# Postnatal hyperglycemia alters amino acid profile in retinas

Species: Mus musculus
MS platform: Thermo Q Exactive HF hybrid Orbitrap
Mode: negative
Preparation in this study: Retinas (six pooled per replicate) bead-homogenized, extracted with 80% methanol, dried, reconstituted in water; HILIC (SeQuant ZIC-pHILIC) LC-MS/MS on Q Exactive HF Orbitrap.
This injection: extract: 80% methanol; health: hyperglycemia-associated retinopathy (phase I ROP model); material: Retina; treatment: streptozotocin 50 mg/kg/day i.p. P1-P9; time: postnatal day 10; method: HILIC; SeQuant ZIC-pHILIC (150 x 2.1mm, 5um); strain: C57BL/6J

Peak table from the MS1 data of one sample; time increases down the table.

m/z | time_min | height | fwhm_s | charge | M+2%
175.0238 | 14.19 | 4.2e4 | 39 | - | -
93.0177 | 14.19 | 3.8e4 | 23 | - | -
288.0835 | 14.19 | 3.7e4 | 20 | 1 | -
96.9859 | 14.19 | 3.0e4 | 18 | - | -
166.9564 | 14.19 | 2.4e4 | 33 | - | -
94.9630 | 14.19 | 2.3e4 | 26 | - | -
222.9142 | 14.19 | 1.8e4 | 29 | - | -
162.9590 | 14.21 | 2.5e4 | 26 | - | -
172.9570 | 14.24 | 1.1e5 | 27 | - | -
156.9420 | 14.24 | 4.8e4 | 36 | - | -
184.9671 | 14.26 | 2.2e4 | 37 | - | -
188.9384 | 14.26 | 1.9e4 | 26 | - | -
168.9802 | 14.29 | 8.4e4 | 14 | - | -
270.9251 | 14.29 | 3.7e4 | 18 | - | -
187.0239 | 14.29 | 1.9e4 | 15 | - | -
116.9273 | 14.31 | 4.7e4 | 24 | - | -
132.0291 | 14.31 | 3.5e4 | 27 | - | -
94.9959 | 14.31 | 2.4e4 | 34 | - | -
254.0150 | 14.31 | 2.0e4 | 19 | - | -
314.8956 | 14.31 | 1.7e4 | 20 | - | -
353.0042 | 14.33 | 5.5e4 | 13 | - | -
298.0459 | 14.33 | 2.1e4 | 21 | - | -
318.0939 | 14.38 | 1.7e4 | 16 | - | -
275.0882 | 14.41 | 4.7e4 | 12 | - | -
244.9519 | 14.43 | 5.4e4 | 14 | - | -
96.9421 | 14.43 | 1.7e4 | 9 | - | -
165.0394 | 14.46 | 1.1e5 | 30 | - | -
313.0037 | 14.46 | 3.3e4 | 28 | - | -
98.9656 | 14.46 | 2.9e4 | 47 | - | -
246.0614 | 14.48 | 1.2e5 | 14 | 1 | -
281.0147 | 14.48 | 3.5e4 | 18 | - | -
709.1226 | 14.48 | 2.3e4 | 13 | - | -
296.0078 | 14.48 | 2.1e4 | 39 | - | -
329.0277 | 14.48 | 1.7e4 | 14 | - | -
588.0754 | 14.51 | 8.0e4 | 15 | 1 | -
714.2453 | 14.51 | 4.2e4 | 12 | 1 | -
260.1248 | 14.51 | 2.7e4 | 14 | - | -
298.0230 | 14.51 | 2.4e4 | 21 | - | -
88.9715 | 14.51 | 1.7e4 | 12 | - | -
203.0425 | 14.51 | 1.7e4 | 15 | - | -
254.9812 | 14.53 | 4.7e4 | 16 | - | -
293.5336 | 14.53 | 3.0e4 | 16 | - | -
229.0460 | 14.53 | 2.7e4 | 13 | - | -
673.0589 | 14.53 | 2.0e4 | 15 | - | -
306.0663 | 14.55 | 8.6e4 | 15 | 2 | -
633.1270 | 14.55 | 8.5e4 | 16 | 1 | 8
210.9715 | 14.55 | 5.5e4 | 15 | - | -
262.9529 | 14.57 | 4.4e4 | 31 | - | -
709.1112 | 14.57 | 4.1e4 | 17 | - | -
270.9387 | 14.57 | 2.0e4 | 15 | - | -
106.0398 | 14.62 | 1.1e5 | 12 | - | -
80.9640 | 14.62 | 7.2e4 | 16 | - | -
288.9493 | 14.62 | 7.0e4 | 15 | - | -
103.0025 | 14.62 | 3.1e4 | 39 | - | -
91.0388 | 14.62 | 1.7e4 | 27 | - | -
482.9612 | 14.64 | 5.5e4 | 21 | 1 | -
186.9640 | 14.64 | 4.3e4 | 15 | - | -
314.0185 | 14.64 | 2.0e4 | 42 | - | -
287.9530 | 14.64 | 1.9e4 | 12 | - | -
228.9205 | 14.64 | 1.8e4 | 15 | - | -
105.0181 | 14.64 | 1.6e4 | 21 | - | -
348.9023 | 14.66 | 2.9e4 | 7 | - | -
404.0437 | 14.66 | 1.7e4 | 9 | - | -
200.9855 | 14.66 | 1.7e4 | 12 | - | -
314.8953 | 14.66 | 1.6e4 | 10 | - | -
270.9250 | 14.68 | 1.4e5 | 8 | - | -
96.9413 | 14.68 | 9.5e4 | 5 | - | -
264.9421 | 14.68 | 7.5e4 | 7 | - | -
252.9142 | 14.68 | 5.4e4 | 9 | - | -
282.9527 | 14.68 | 4.3e4 | 9 | - | -
271.9246 | 14.68 | 1.8e4 | 7 | - | -
320.9765 | 14.70 | 6.3e4 | 8 | - | -
272.9140 | 14.70 | 6.1e4 | 9 | - | -
254.9032 | 14.70 | 4.7e4 | 24 | - | -
306.9973 | 14.70 | 3.0e4 | 9 | - | -
286.9711 | 14.70 | 2.0e4 | 22 | - | -
91.0387 | 14.70 | 1.7e4 | 8 | - | -
194.9747 | 14.72 | 7.0e4 | 5 | - | -
298.0271 | 14.72 | 2.9e4 | 14 | - | -
275.0171 | 14.72 | 2.4e4 | 17 | - | -
194.8766 | 14.75 | 1.0e5 | 5 | - | -
118.9170 | 14.75 | 4.2e4 | 12 | - | -
175.9359 | 14.75 | 2.3e4 | 22 | - | -
136.9514 | 14.75 | 2.2e4 | 22 | - | -
180.5206 | 14.77 | 3.2e4 | 17 | - | -
135.0300 | 14.77 | 1.8e4 | 28 | - | -
218.9044 | 14.79 | 6.5e4 | 19 | - | -
220.5041 | 14.79 | 4.4e4 | 13 | - | -
539.9845 | 14.81 | 6.7e4 | 14 | 1 | -
433.9830 | 14.81 | 3.6e4 | 13 | - | -
198.9264 | 14.81 | 2.9e4 | 13 | - | -
338.8540 | 14.81 | 2.3e4 | 17 | - | -
98.9725 | 14.81 | 2.1e4 | 14 | - | -
659.9340 | 14.81 | 1.7e4 | 10 | - | -
254.8937 | 14.83 | 9.5e4 | 14 | - | -
330.8415 | 14.83 | 7.2e4 | 13 | - | -
434.8257 | 14.83 | 5.4e4 | 13 | - | -
167.5033 | 14.83 | 4.2e4 | 14 | - | -
412.8439 | 14.83 | 4.0e4 | 9 | - | -
232.8737 | 14.83 | 3.5e4 | 19 | - | -
